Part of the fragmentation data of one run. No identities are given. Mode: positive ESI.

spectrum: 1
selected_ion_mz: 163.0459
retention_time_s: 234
masses: [80.946,84.960,98.956,105.034,116.966,122.019,138.034,139.982,140.030,163.046]
heights: [14,7,5,4,27,7,7,53,100,55]

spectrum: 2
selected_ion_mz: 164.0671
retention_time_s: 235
masses: [82.014,100.025,117.966,118.035,123.040,140.029,140.983,141.025]
heights: [14,100,6,26,18,7,9,42]

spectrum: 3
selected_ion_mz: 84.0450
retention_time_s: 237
masses: [56.050,84.045]
heights: [21,100]

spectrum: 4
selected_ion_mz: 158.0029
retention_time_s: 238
masses: [56.966,78.998,97.008,106.992,120.024,125.003,130.008,148.018]
heights: [4,24,68,62,5,100,11,11]

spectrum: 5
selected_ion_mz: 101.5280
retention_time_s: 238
masses: [56.965,70.013,79.018,88.024]
heights: [100,18,51,15]

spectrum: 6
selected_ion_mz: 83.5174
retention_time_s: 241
masses: [56.050,57.417,57.658]
heights: [100,23,22]

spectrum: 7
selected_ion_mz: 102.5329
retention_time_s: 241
masses: [56.965,70.013,79.018,88.024]
heights: [100,14,46,20]

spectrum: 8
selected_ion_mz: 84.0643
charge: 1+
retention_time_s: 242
masses: [56.050]
heights: [100]

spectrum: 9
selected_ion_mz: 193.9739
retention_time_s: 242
masses: [58.066,107.049,135.044]
heights: [25,18,100]

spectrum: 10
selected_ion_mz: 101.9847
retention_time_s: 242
masses: [56.966,70.013,79.018,88.024]
heights: [100,16,48,24]

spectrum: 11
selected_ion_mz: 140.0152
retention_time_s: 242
masses: [56.966,74.097,114.089,116.965,116.973]
heights: [26,100,9,12,5]

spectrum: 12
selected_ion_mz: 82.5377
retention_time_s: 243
masses: [55.055,56.966,71.030,72.060]
heights: [23,100,23,37]

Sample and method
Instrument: Q Exactive Plus
This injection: method: C18 reverse phase, positive mode, Q Exactive Plus; state: PA; extract: methanol/dichloromethane/ethyl acetate/acetonitrile 1:1:1:1; material: backyard soil; setting: city: Hummelstown
Project: Universtiy of Oklahoma USA soils 2019
Keywords: soil, citizen science
